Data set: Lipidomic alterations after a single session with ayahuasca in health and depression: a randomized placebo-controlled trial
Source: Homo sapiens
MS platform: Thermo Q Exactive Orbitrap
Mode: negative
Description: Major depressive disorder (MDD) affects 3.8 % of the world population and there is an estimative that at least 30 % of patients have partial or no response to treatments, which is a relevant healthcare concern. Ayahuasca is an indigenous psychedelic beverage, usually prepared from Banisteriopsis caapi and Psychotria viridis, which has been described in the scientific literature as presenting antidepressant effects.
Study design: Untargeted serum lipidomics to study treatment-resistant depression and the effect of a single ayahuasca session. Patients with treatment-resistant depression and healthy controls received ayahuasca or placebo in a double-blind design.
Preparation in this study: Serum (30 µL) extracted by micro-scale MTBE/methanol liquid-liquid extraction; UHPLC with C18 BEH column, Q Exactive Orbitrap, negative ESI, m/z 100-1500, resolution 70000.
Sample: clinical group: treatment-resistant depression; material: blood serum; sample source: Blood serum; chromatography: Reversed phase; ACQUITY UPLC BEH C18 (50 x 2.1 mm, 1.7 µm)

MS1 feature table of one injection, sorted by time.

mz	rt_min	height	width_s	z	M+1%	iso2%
411.3485	8.89	1.5e5	6	-	-	-
545.2838	8.90	4.2e5	34	-	-	-
495.3357	8.90	3.8e5	4	-	-	-
454.2919	8.90	3.4e5	47	-	-	-
561.3253	8.90	2.0e5	12	-	-	-
731.4777	8.90	2.0e5	6	-	-	-
466.3540	8.90	1.9e5	6	-	-	-
358.9456	8.90	1.6e5	8	-	-	-
509.3156	8.90	1.6e5	14	-	-	-
203.9827	8.90	1.6e5	65	-	-	-
301.0778	8.90	1.5e5	6	-	-	-
677.2913	8.90	1.3e5	4	-	-	-
327.1450	8.90	1.3e5	12	-	-	-
642.2636	8.90	1.2e5	4	-	-	-
217.0189	8.90	1.1e5	9	-	-	-
137.0273	8.91	3.5e5	14	-	-	-
558.3036	8.91	2.2e5	9	-	-	-
187.0976	8.91	2.2e5	12	-	-	-
271.2282	8.91	2.0e5	22	-	-	-
140.9724	8.91	1.9e5	35	-	-	-
466.0418	8.91	1.7e5	38	-	-	-
532.2867	8.91	1.6e5	7	-	-	-
131.0713	8.91	1.6e5	6	-	-	-
396.9836	8.91	1.5e5	22	-	-	-
229.1079	8.91	1.4e5	6	-	-	-
516.9350	8.91	1.2e5	4	-	-	-
302.9990	8.92	2.0e5	20	-	-	-
224.9930	8.92	1.9e5	20	-	-	-
377.0035	8.92	1.8e5	35	-	-	-
216.9178	8.92	1.7e5	85	-	-	-
434.8603	8.92	1.7e5	14	-	-	-
343.1761	8.92	1.6e5	9	-	-	-
658.3732	8.92	1.4e5	7	-	-	-
379.2523	8.93	2.7e5	5	-	-	-
303.1449	8.93	1.3e5	14	-	-	-
285.2074	8.93	1.3e5	6	-	-	-
418.9142	8.93	1.1e5	4	-	-	-
313.9311	8.95	2.5e5	8	-	-	-
586.3342	8.95	2.4e5	25	-	-	-
194.9886	8.95	1.8e5	10	-	-	-
156.9441	8.95	1.4e5	14	-	-	-
457.9981	8.95	1.4e5	7	-	-	-
357.1920	8.95	1.3e5	4	-	-	-
118.0411	8.95	1.1e5	7	-	-	-
173.0455	8.95	1.1e5	6	-	-	-
442.9795	8.95	9.8e4	4	-	-	-
507.4780	8.97	4.9e5	25	-	-	-
643.3564	8.97	1.9e5	7	-	-	-
141.0616	8.97	1.6e5	78	-	-	-
217.0880	8.97	1.5e5	45	-	-	-
264.9464	8.97	1.1e5	4	-	-	-
421.2912	8.98	1.3e5	6	-	-	-
731.4768	8.98	1.2e5	4	-	-	-
465.0468	9.00	4.1e5	7	1	38	-
146.0247	9.00	2.2e5	4	-	-	-
597.2185	9.00	1.9e5	28	-	-	-
283.1918	9.00	1.7e5	30	-	-	-
373.1863	9.00	1.3e5	8	-	-	-
225.1131	9.00	1.2e5	5	-	-	-
693.2472	9.01	3.9e5	27	-	-	-
563.2768	9.01	2.6e5	46	-	-	-
621.2624	9.01	2.5e5	31	-	-	-
327.2546	9.01	1.9e5	6	-	-	-
549.2953	9.01	1.6e5	9	-	-	-
123.9021	9.01	1.3e5	17	-	-	-
221.9994	9.01	1.1e5	7	-	-	-
269.0131	9.01	1.0e5	8	-	-	-
312.8992	9.01	9.0e4	5	-	-	-
174.9925	9.02	2.0e5	72	-	-	-
318.9951	9.02	1.9e5	55	-	-	-
431.2286	9.02	1.7e5	12	-	-	-
178.1238	9.02	1.4e5	12	-	-	-
433.3172	9.02	1.2e5	14	-	-	-
200.9452	9.02	1.1e5	9	-	-	-
387.2030	9.03	1.9e5	49	-	-	-
356.9650	9.03	1.7e5	16	-	-	-
794.5707	9.03	1.6e5	10	-	-	-
913.5564	9.03	1.4e5	11	-	-	-
217.0135	9.04	4.3e5	154	-	-	-
582.3767	9.04	3.2e5	12	-	-	-
141.0112	9.04	2.7e5	11	-	-	-
525.3096	9.04	2.5e5	50	-	-	-
216.9889	9.04	2.0e5	22	-	-	-
545.2282	9.04	1.8e5	5	-	-	-
248.0798	9.04	1.8e5	6	-	-	-
605.2501	9.04	1.7e5	9	-	-	-
379.2526	9.04	1.5e5	3	-	-	-
168.0301	9.04	1.2e5	4	-	-	-
112.0016	9.04	1.2e5	7	-	-	-
637.3054	9.06	2.2e5	11	-	-	-
227.1654	9.06	1.7e5	19	-	-	-
112.9824	9.06	1.6e5	12	-	-	-
548.2584	9.07	2.1e5	27	-	-	-
387.3297	9.07	1.6e5	8	-	-	-
127.0401	9.07	1.4e5	20	-	-	-
314.9154	9.08	1.4e5	11	-	-	-
122.0329	9.08	1.3e5	5	-	-	-
697.3272	9.09	3.9e5	22	-	-	-
465.3614	9.09	3.2e5	6	-	-	-
664.3211	9.09	1.9e5	4	-	-	-
495.3177	9.09	1.6e5	11	-	-	-
341.2697	9.09	1.1e5	8	-	-	-
231.0872	9.09	1.1e5	8	-	-	-
116.0799	9.09	9.1e4	8	-	-	-
547.2954	9.10	3.4e5	19	-	-	-
466.3540	9.10	2.0e5	7	-	-	-
508.4808	9.10	1.9e5	17	-	-	-
301.1656	9.10	1.9e5	13	-	-	-
541.3466	9.10	1.6e5	12	-	-	-
776.6158	9.10	1.5e5	4	-	-	-
375.1671	9.10	1.4e5	5	-	-	-
194.9887	9.10	1.3e5	5	-	-	-
391.3054	9.10	1.3e5	7	-	-	-
141.0111	9.12	2.3e5	8	-	-	-
401.2187	9.12	2.0e5	52	-	-	-
579.5350	9.12	1.7e5	27	-	-	-
619.3250	9.12	1.5e5	20	-	-	-
276.9315	9.12	1.4e5	17	-	-	-
116.4532	9.12	1.2e5	72	-	-	-
693.3013	9.13	2.6e5	12	1	50	-
787.5969	9.13	2.3e5	22	-	-	-
522.2386	9.13	2.2e5	18	-	-	-
625.2869	9.13	2.1e5	4	-	-	-
125.0972	9.13	2.0e5	10	-	-	-
840.5764	9.13	2.0e5	11	-	-	-
698.3291	9.13	1.9e5	48	-	-	-
442.9799	9.13	1.6e5	28	-	-	-
566.3800	9.13	1.4e5	4	-	-	-
717.4622	9.13	1.4e5	7	-	-	-
628.3430	9.13	1.3e5	13	-	-	-
134.8651	9.13	1.1e5	11	-	-	-
113.0609	9.13	1.1e5	7	-	-	-
408.2866	9.13	9.1e4	5	-	-	-
171.0201	9.14	1.4e5	13	-	-	-
229.1444	9.14	1.4e5	9	-	-	-
677.2910	9.14	1.3e5	5	-	-	-
713.2967	9.14	1.2e5	7	-	-	-
287.9116	9.14	1.1e5	9	-	-	-
336.9098	9.15	1.5e5	17	-	-	-
345.1556	9.17	1.8e5	63	-	-	-
387.3300	9.17	1.8e5	25	-	-	-
558.3033	9.17	1.3e5	7	-	-	-
157.0506	9.17	1.2e5	7	-	-	-
548.2980	9.18	1.9e5	11	-	-	-
358.9462	9.18	1.5e5	7	-	-	-
412.9514	9.18	1.3e5	6	-	-	-
846.6795	9.18	1.1e5	7	-	-	-
535.3859	9.19	1.4e5	5	-	-	-
294.1795	9.19	1.2e5	6	-	-	-
173.0455	9.19	1.2e5	5	-	-	-
118.0411	9.19	1.2e5	7	-	-	-
276.9430	9.19	1.1e5	6	-	-	-
866.5822	9.20	2.7e5	18	-	-	-
245.1034	9.20	1.1e5	8	-	-	-
443.2286	9.20	1.1e5	9	-	-	-
597.3491	9.20	1.0e5	5	-	-	-
461.2403	9.20	1.0e5	6	-	-	-
863.5647	9.21	1.7e5	6	-	-	-
390.9145	9.21	1.6e5	14	-	-	-
617.2687	9.21	1.3e5	6	-	-	-
156.0050	9.21	1.2e5	9	-	-	-
200.9452	9.21	1.2e5	9	-	-	-
183.0048	9.21	1.1e5	5	-	-	-
339.3267	9.22	4.0e5	14	-	-	-
199.1340	9.22	1.8e5	50	-	-	-
123.9020	9.22	1.7e5	28	-	-	-
227.1290	9.22	1.4e5	15	-	-	-
327.2540	9.22	1.2e5	15	-	-	-
465.0471	9.24	2.7e5	9	-	-	-
377.0038	9.25	1.6e5	44	-	-	-
279.0392	9.25	1.4e5	7	-	-	-
217.1081	9.25	1.4e5	4	-	-	-
259.1553	9.25	1.3e5	27	-	-	-
227.1655	9.25	1.1e5	5	-	-	-
113.0608	9.25	1.1e5	6	-	-	-
245.9969	9.25	1.1e5	13	-	-	-
178.0955	9.25	1.1e5	18	-	-	-
157.0505	9.25	1.0e5	6	-	-	-
364.8887	9.25	1.0e5	9	-	-	-
510.3544	9.26	1.9e5	39	-	-	-
449.0984	9.26	1.6e5	9	-	-	-
403.2703	9.26	1.3e5	4	-	-	-
859.6921	9.26	1.3e5	7	-	-	-
466.0432	9.26	1.3e5	5	-	-	-
446.2603	9.26	1.3e5	5	-	-	-
619.3251	9.26	1.3e5	4	-	-	-
239.1288	9.26	1.1e5	7	-	-	-
360.0169	9.27	1.7e5	31	-	-	-
541.3471	9.27	1.5e5	4	-	-	-
285.2710	9.27	1.5e5	36	-	-	-
640.5715	9.27	1.4e5	7	-	-	-
209.9690	9.27	1.4e5	7	-	-	-
379.0546	9.27	1.4e5	7	-	-	-
431.2287	9.27	1.4e5	12	-	-	-
226.1450	9.27	1.4e5	6	-	-	-
558.3030	9.27	1.4e5	5	-	-	-
358.9459	9.27	1.3e5	7	-	-	-
845.6751	9.27	1.1e5	29	-	-	-
301.1296	9.27	1.0e5	5	-	-	-
375.2028	9.28	1.3e5	8	-	-	-
